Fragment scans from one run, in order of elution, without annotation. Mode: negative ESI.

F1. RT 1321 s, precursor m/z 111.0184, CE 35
72.0992   40
76.2930   44
111.0182   100

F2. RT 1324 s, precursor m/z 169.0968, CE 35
71.0122   9
125.0956   18
142.1220   12
169.0969   100

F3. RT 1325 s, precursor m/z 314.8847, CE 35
121.9324   7
274.8927   11
296.8743   100
314.8842   82

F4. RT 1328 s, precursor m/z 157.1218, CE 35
51.0070   2
60.9916   2
65.0491   2
77.0924   2
78.9574   5
113.0592   4
139.0746   3
139.8646   2
157.1218   100

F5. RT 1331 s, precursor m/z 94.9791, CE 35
76.9684   100
94.9791   64

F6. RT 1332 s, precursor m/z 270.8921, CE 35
123.0785   4
166.0533   6
214.9251   5
252.8793   27
270.8915   100

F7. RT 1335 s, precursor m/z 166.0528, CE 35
60.9917   2
68.9942   10
79.9557   34
80.9636   3
122.9659   6
140.9766   3
166.0527   100

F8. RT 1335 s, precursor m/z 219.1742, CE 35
219.0799   1
219.1028   1
219.1295   1
219.1742   100
219.2088   1
219.2583   1

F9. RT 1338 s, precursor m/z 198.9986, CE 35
58.9923   22
60.9916   6
68.9942   31
78.9573   6
128.9953   100
130.9909   2
146.9859   15
154.9585   20

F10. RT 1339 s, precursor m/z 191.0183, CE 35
57.0331   5
78.9573   4
85.0279   31
87.0071   48
94.9913   6
111.0072   100
112.0102   17
129.0174   6
166.0532   10
191.0184   8

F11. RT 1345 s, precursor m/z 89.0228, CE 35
59.0124   3
71.0124   3
73.0098   4
80.9406   1
83.0261   1
89.0228   100

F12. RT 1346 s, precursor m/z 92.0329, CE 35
65.0130   10
69.0591   6
73.0099   9
92.0329   100

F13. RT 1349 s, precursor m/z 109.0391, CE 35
53.9455   35
56.5777   44
57.1393   41
66.8742   43
91.2429   100

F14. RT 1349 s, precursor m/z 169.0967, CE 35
71.0122   9
111.9473   6
125.0954   16
142.1220   9
156.0944   8
169.0967   100

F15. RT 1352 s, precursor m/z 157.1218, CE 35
67.8915   2
78.9575   3
113.0592   4
130.9363   2
134.9716   4
157.1219   100

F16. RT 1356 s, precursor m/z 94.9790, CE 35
76.9684   100
94.9790   66

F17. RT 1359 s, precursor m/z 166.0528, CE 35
56.9943   1
60.9915   3
68.9942   8
79.9557   37
80.9636   3
122.9659   7
140.9765   4
166.0527   100

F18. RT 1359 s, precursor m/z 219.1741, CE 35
219.0790   1
219.1742   100
219.2198   1
219.2582   1

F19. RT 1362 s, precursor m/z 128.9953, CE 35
58.9923   79
68.9942   81
85.0280   8
100.9380   2
128.9952   100

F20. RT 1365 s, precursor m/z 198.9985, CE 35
58.9923   20
68.9942   27
78.9574   2
128.9952   100
146.9857   13
154.9580   5
180.9415   2

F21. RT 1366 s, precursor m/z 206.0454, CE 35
56.9942   5
79.9556   7
166.0321   2
166.0528   100
188.9379   5

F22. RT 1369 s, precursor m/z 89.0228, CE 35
55.0080   1
59.0123   2
71.0123   2
73.0100   4
89.0228   100

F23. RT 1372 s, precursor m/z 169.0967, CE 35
55.9825   4
70.0877   4
71.0122   12
125.0956   15
142.1220   15
169.0966   100

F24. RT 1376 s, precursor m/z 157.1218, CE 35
64.9085   2
99.9006   2
113.0591   7
116.9271   2
134.9718   6
157.1219   100

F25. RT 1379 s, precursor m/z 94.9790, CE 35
76.9684   100
94.9790   46

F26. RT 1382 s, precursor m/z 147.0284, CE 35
50.3179   35
71.5899   44
73.2481   38
82.5952   40
86.2159   39
87.0072   65
93.4182   45
147.0281   100

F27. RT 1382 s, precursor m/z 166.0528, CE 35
60.9915   1
68.9942   8
79.9557   37
80.9636   3
122.9658   4
140.9763   1
166.0527   100

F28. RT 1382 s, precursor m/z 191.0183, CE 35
57.0331   5
65.9772   2
85.0279   32
86.0313   3
87.0071   55
88.0108   4
111.0072   100
112.0107   11
129.0176   7
150.0774   3
176.1085   2
191.0180   8

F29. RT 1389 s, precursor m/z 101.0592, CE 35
56.9943   100
60.9916   57
61.9867   3
99.0411   6
101.0591   72

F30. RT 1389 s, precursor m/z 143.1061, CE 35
78.9984   6
88.0766   6
99.0433   8
124.9669   6
143.1060   100

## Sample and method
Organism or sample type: Mus musculus
Instrument: Thermo Q Exactive Orbitrap
Run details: material: maternal serum; genotype: wild type dam; health: normal pregnancy (euglycemic); treatment: 13C-glucose infusion of dam for 3 hours; time: embryonic day 15; chromatography: HILIC; SeQuant ZIC-HILIC (150 x 2.1mm,5um)
Dataset: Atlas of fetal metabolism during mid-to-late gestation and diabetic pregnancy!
